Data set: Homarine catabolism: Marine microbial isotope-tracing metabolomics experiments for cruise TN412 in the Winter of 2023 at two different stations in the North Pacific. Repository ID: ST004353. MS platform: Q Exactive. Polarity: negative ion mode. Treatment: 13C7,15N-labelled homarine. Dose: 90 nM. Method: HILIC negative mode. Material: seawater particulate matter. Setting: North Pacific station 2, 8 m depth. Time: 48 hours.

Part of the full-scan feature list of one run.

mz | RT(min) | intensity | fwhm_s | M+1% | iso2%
161.046 | 15.30 | 2.5e5 | 23 | - | -
149.046 | 15.31 | 4.2e5 | 21 | - | -
172.062 | 15.31 | 4.2e5 | 15 | - | -
99.019 | 15.31 | 3.9e5 | 23 | - | -
187.062 | 15.31 | 3.6e5 | 29 | - | -
96.056 | 15.31 | 3.2e5 | 61 | - | -
173.046 | 15.31 | 3.2e5 | 21 | - | -
202.073 | 15.31 | 2.6e5 | 20 | - | -
76.003 | 15.31 | 2.6e5 | 8 | - | -
94.004 | 15.31 | 2.1e5 | 10 | - | -
142.040 | 15.31 | 2.0e5 | 6 | - | -
123.019 | 15.31 | 1.7e5 | 12 | - | -
84.019 | 15.31 | 1.7e5 | 26 | - | -
117.045 | 15.31 | 1.7e5 | 8 | - | -
188.057 | 15.31 | 1.5e5 | 20 | - | -
204.089 | 15.31 | 1.4e5 | 9 | - | -
200.094 | 15.31 | 1.3e5 | 20 | - | -
210.078 | 15.33 | 1.8e5 | 7 | - | -
91.021 | 15.33 | 1.6e5 | 14 | - | -
143.107 | 15.33 | 1.5e5 | 11 | - | -
101.060 | 15.34 | 1.7e5 | 80 | - | -
98.966 | 15.34 | 1.4e5 | 9 | - | -
133.040 | 15.36 | 2.5e5 | 21 | - | -
73.016 | 15.36 | 1.8e5 | 22 | - | -
61.998 | 15.36 | 1.8e5 | 16 | - | -
162.078 | 15.36 | 1.1e5 | 11 | - | -
108.056 | 15.37 | 2.4e5 | 22 | - | -
184.062 | 15.37 | 2.3e5 | 18 | - | -
201.078 | 15.37 | 1.9e5 | 22 | - | -
119.060 | 15.37 | 1.8e5 | 13 | - | -
143.035 | 15.37 | 1.4e5 | 9 | - | -
158.072 | 15.37 | 1.1e5 | 17 | - | -
112.039 | 15.37 | 1.1e5 | 9 | - | -
162.030 | 15.37 | 1.1e5 | 8 | - | -
176.057 | 15.37 | 9.0e4 | 12 | - | -
115.039 | 15.37 | 8.8e4 | 15 | - | -
79.029 | 15.39 | 1.8e5 | 14 | - | -
183.067 | 15.39 | 1.7e5 | 9 | - | -
76.969 | 15.39 | 1.5e5 | 164 | - | -
196.062 | 15.39 | 1.2e5 | 20 | - | -
119.024 | 15.40 | 3.2e5 | 61 | - | -
135.067 | 15.40 | 1.6e5 | 12 | - | -
215.074 | 15.40 | 1.2e5 | 25 | - | -
238.879 | 15.40 | 1.2e5 | 15 | - | -
205.073 | 15.40 | 1.1e5 | 11 | - | -
147.056 | 15.40 | 8.4e4 | 15 | - | -
434.800 | 15.40 | 6.9e4 | 7 | - | -
174.042 | 15.40 | 6.8e4 | 11 | - | -
218.068 | 15.40 | 6.7e4 | 13 | - | -
92.013 | 15.42 | 8.2e4 | 13 | - | -
138.066 | 15.43 | 4.4e5 | 22 | - | -
123.030 | 15.43 | 8.7e4 | 14 | - | -
122.071 | 15.43 | 8.2e4 | 15 | - | -
172.070 | 15.43 | 6.7e4 | 14 | - | -
232.084 | 15.43 | 5.9e4 | 26 | - | -
123.067 | 15.43 | 5.6e4 | 13 | - | -
167.057 | 15.45 | 5.8e4 | 12 | - | -
100.985 | 15.48 | 3.7e5 | 7 | - | -
176.932 | 15.48 | 1.9e5 | 33 | - | -
80.916 | 15.48 | 1.7e5 | 5 | - | -
158.934 | 15.48 | 1.3e5 | 5 | - | -
78.918 | 15.48 | 1.1e5 | 12 | - | -
71.013 | 15.48 | 6.2e4 | 56 | - | -
230.068 | 15.48 | 5.2e4 | 11 | - | -
76.987 | 15.50 | 3.9e5 | 11 | - | -
100.003 | 15.50 | 8.7e4 | 14 | - | -
296.870 | 15.50 | 6.2e4 | 8 | - | -
119.043 | 15.51 | 5.2e4 | 5 | - | -
98.966 | 15.53 | 1.1e5 | 30 | - | -
85.003 | 15.53 | 7.6e4 | 5 | - | -
138.019 | 15.53 | 6.6e4 | 15 | - | -
160.070 | 15.53 | 5.6e4 | 7 | - | -
149.082 | 15.53 | 5.5e4 | 10 | - | -
88.003 | 15.53 | 5.2e4 | 35 | - | -
144.020 | 15.53 | 5.1e4 | 8 | - | -
153.066 | 15.53 | 4.8e4 | 33 | - | -
129.045 | 15.53 | 4.6e4 | 8 | - | -
137.035 | 15.55 | 2.7e5 | 21 | - | -
94.040 | 15.55 | 9.7e4 | 15 | - | -
191.057 | 15.55 | 9.7e4 | 14 | - | -
213.089 | 15.55 | 9.5e4 | 9 | - | -
158.035 | 15.56 | 9.1e4 | 54 | - | -
89.023 | 15.56 | 6.1e4 | 11 | - | -
218.105 | 15.56 | 4.5e4 | 15 | - | -
127.014 | 15.56 | 4.4e4 | 12 | - | -
187.073 | 15.56 | 4.3e4 | 5 | - | -
128.034 | 15.56 | 4.1e4 | 12 | - | -
112.051 | 15.56 | 4.1e4 | 6 | - | -
88.987 | 15.58 | 4.2e5 | 14 | - | -
219.088 | 15.59 | 5.0e4 | 20 | - | -
128.967 | 15.61 | 1.2e5 | 12 | - | -
242.904 | 15.65 | 4.6e4 | 26 | - | -
234.923 | 15.70 | 6.1e4 | 42 | - | -
189.041 | 15.70 | 4.8e4 | 32 | - | -
176.065 | 15.72 | 5.0e4 | 11 | - | -
117.091 | 15.72 | 4.7e4 | 51 | - | -
151.070 | 15.72 | 4.4e4 | 13 | - | -
186.067 | 15.72 | 4.0e4 | 11 | - | -
112.014 | 15.72 | 4.0e4 | 8 | - | -
119.043 | 15.72 | 3.9e4 | 13 | - | -
